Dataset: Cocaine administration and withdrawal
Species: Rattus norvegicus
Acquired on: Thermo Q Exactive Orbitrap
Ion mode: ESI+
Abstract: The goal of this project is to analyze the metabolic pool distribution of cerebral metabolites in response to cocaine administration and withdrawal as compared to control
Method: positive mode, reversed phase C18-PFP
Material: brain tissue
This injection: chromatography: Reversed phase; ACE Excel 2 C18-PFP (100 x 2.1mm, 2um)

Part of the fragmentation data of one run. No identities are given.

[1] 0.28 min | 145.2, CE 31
m/z	int [%]
85.1	100
86.1	7
99.1	7
102.0	4
103.1	7
127.1	64

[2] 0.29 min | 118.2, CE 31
m/z	int [%]
58.2	8
59.2	11
60.2	3
71.2	4
72.1	100
73.1	4
75.1	14
76.2	4
86.1	5
89.2	5
90.2	13
91.2	6
99.1	8
100.0	49
101.1	21
118.1	15

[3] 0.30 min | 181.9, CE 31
m/z	int [%]
105.1	5
133.2	53
134.1	100
135.1	44
136.1	6
140.1	3
154.2	4
162.1	3
163.2	18
164.0	40
165.1	5

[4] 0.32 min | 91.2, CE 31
m/z	int [%]
73.1	100

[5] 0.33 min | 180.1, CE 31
m/z	int [%]
121.2	4
123.2	4
132.1	5
133.2	48
134.1	66
135.1	20
151.0	8
152.1	8
161.3	16
162.1	23
163.1	100

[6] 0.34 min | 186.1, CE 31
m/z	int [%]
77.2	6
95.1	10
104.1	10
110.1	24
120.1	12
123.1	7
138.1	4
139.1	13
140.1	3
143.0	18
151.1	6
153.1	3
157.1	14
158.2	3
167.1	48
168.3	28
169.1	39
170.0	100

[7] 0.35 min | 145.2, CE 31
m/z	int [%]
85.1	100
86.1	6
99.2	6
102.0	3
103.1	6
127.1	66

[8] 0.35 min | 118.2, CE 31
m/z	int [%]
58.2	6
59.2	11
60.2	4
72.1	100
73.1	3
75.1	9
87.1	4
90.2	11
91.2	5
99.2	5
100.1	45
101.1	18
118.1	13

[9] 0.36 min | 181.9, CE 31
m/z	int [%]
105.0	7
123.2	4
133.2	56
134.1	100
135.1	43
136.2	7
138.2	3
149.0	4
153.1	4
154.1	3
162.0	3
163.2	18
164.1	26
165.1	3

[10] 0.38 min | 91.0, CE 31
m/z	int [%]
62.1	4
63.2	4
72.2	24
73.1	100

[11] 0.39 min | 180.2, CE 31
m/z	int [%]
123.1	4
132.1	5
133.1	46
134.2	69
135.2	20
138.1	4
151.0	7
152.1	7
161.1	10
162.0	25
163.1	100

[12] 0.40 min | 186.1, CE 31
m/z	int [%]
77.1	5
95.1	9
104.1	10
110.1	26
111.2	4
120.0	12
123.2	10
138.1	3
139.1	13
140.2	4
143.0	19
149.3	4
151.1	6
153.1	4
157.1	12
167.1	51
168.3	24
169.1	42
170.0	100

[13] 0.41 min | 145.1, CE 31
m/z	int [%]
85.1	100
86.1	7
99.1	5
103.2	7
126.2	3
127.1	58

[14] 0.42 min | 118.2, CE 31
m/z	int [%]
58.2	9
59.1	11
72.1	100
73.1	4
74.1	3
75.0	11
76.2	4
86.1	3
89.1	5
90.1	14
91.1	11
99.1	6
100.2	45
101.1	21
118.2	14

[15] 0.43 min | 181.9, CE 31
m/z	int [%]
105.2	3
133.1	53
134.2	100
135.1	48
136.1	8
140.2	3
149.1	7
153.2	4
154.2	5
162.1	4
163.3	20
164.1	20
165.1	4

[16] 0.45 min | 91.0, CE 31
m/z	int [%]
62.1	3
63.2	4
72.1	13
73.2	100

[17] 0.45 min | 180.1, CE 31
m/z	int [%]
105.1	4
123.1	4
132.1	6
133.1	44
134.1	59
135.2	17
151.0	10
152.1	10
161.1	14
162.1	34
163.1	100

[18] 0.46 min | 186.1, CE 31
m/z	int [%]
77.1	7
95.1	11
104.1	11
110.1	33
111.2	4
120.1	14
123.2	10
138.1	4
139.1	14
140.1	5
142.9	19
149.2	6
151.1	9
153.1	4
157.1	15
158.1	3
167.1	62
168.2	24
169.1	59
170.1	100

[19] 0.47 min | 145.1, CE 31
m/z	int [%]
85.1	100
86.1	7
99.2	6
103.2	6
126.2	5
127.1	59

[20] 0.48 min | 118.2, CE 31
m/z	int [%]
58.2	10
59.2	7
60.2	4
71.0	4
72.2	100
73.1	5
75.2	7
76.1	5
90.3	14
91.2	5
99.1	4
100.1	45
101.1	20
118.1	22

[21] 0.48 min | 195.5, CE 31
m/z	int [%]
89.1	11
97.0	4
133.1	12
135.1	4
138.1	4
139.1	4
149.1	9
150.3	9
151.1	14
152.0	8
153.1	6
154.2	4
163.1	34
164.0	100
167.2	22
168.2	3
177.1	33
178.1	39
179.1	10
180.2	7

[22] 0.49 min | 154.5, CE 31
m/z	int [%]
71.1	3
81.1	7
93.1	26
95.2	16
97.2	4
99.2	5
108.0	15
109.2	40
110.2	17
111.2	7
112.1	3
113.1	8
119.2	3
121.9	3
123.1	9
126.0	14
127.1	15
136.0	94
137.1	100
138.1	7
145.8	6

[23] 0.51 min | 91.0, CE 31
m/z	int [%]
62.2	10
71.3	5
72.1	23
73.1	100

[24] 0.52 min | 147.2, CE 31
m/z	int [%]
58.2	4
72.1	50
73.2	3
75.1	26
112.1	12
129.1	100
130.2	12

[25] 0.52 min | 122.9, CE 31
m/z	int [%]
57.2	21
67.2	8
79.1	27
81.2	100
94.0	24
95.2	62
100.0	5
104.1	13
105.1	32
106.1	6
112.9	11
114.8	4
123.1	8

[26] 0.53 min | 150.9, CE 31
m/z	int [%]
93.1	5
107.1	42
109.0	16
118.0	7
122.1	6
123.2	27
127.2	5
131.3	5
132.1	40
133.0	100

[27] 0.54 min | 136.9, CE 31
m/z	int [%]
81.2	6
90.2	6
91.1	13
93.1	49
95.2	14
101.9	3
103.1	13
104.1	25
105.1	5
107.1	8
108.0	17
109.2	26
115.9	8
118.0	100
119.1	65
128.1	5
129.0	6

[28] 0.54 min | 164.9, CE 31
m/z	int [%]
105.1	3
107.1	5
108.2	4
117.2	5
118.0	24
119.1	9
121.1	10
122.1	3
123.2	8
131.0	3
132.0	75
133.0	21
134.0	47
135.2	4
136.0	9
137.1	7
146.0	44
147.0	100
148.1	3
150.0	5
165.0	10

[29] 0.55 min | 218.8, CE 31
m/z	int [%]
201.0	100
218.8	5

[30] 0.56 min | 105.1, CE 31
m/z	int [%]
87.2	100

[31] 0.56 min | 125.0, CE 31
m/z	int [%]
79.0	7
80.6	11
81.2	15
82.1	19
83.1	5
84.3	10
85.1	94
96.1	9
97.2	17
98.1	10
99.0	5
101.7	25
104.2	3
107.1	25
108.4	3
110.0	9
115.3	100

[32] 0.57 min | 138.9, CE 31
m/z	int [%]
81.0	5
83.1	10
93.0	12
95.2	12
97.1	5
109.0	12
110.2	6
111.2	15
121.1	100
122.1	5
129.5	8
130.2	8

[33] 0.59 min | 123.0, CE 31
m/z	int [%]
57.3	7
67.1	19
79.1	17
81.2	100
94.5	13
95.3	49
96.2	4
104.2	10
105.2	13
106.1	3
114.5	12
123.0	5

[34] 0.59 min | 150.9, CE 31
m/z	int [%]
89.1	3
93.1	5
107.2	35
109.1	12
122.2	4
123.2	24
127.1	7
132.1	19
133.0	100

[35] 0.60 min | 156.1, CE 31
m/z	int [%]
110.1	100

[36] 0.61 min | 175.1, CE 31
m/z	int [%]
60.1	44
70.1	6
112.1	4
114.2	5
116.1	47
130.1	37
140.1	3
157.1	73
158.2	100

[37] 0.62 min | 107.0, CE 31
m/z	int [%]
79.2	5
87.9	4
89.2	45
91.1	10
107.0	100

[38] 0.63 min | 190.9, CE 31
m/z	int [%]
122.9	100

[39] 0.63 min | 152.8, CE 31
m/z	int [%]
58.5	50
83.4	42
95.4	29
99.1	39
106.8	17
109.2	33
111.8	10
121.8	12
123.9	34
124.9	30
135.3	100

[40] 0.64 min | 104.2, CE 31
m/z	int [%]
58.2	3
60.2	100
104.2	39

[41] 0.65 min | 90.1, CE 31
m/z	int [%]
72.1	100

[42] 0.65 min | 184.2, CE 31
m/z	int [%]
60.1	13
86.2	100
87.2	5
125.0	27
166.1	3

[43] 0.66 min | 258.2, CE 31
m/z	int [%]
104.1	100

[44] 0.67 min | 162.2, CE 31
m/z	int [%]
60.1	95
61.1	4
85.1	5
102.2	32
103.1	100
104.2	4

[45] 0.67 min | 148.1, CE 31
m/z	int [%]
102.1	18
130.1	100

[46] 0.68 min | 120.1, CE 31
m/z	int [%]
74.1	94
102.1	100

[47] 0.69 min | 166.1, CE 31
m/z	int [%]
56.1	7
74.1	36
75.1	100
102.1	5
131.0	7
147.9	8
149.0	75

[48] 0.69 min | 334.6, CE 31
m/z	int [%]
99.1	6
163.1	5
172.1	3
173.1	15
243.1	7
261.0	100

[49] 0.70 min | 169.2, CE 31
m/z	int [%]
56.2	6
74.1	40
75.1	3
77.1	18
78.1	100
102.1	3
134.1	6
151.0	24
152.1	75

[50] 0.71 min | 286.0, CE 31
m/z	int [%]
268.0	100

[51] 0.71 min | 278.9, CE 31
m/z	int [%]
204.9	3
260.9	100
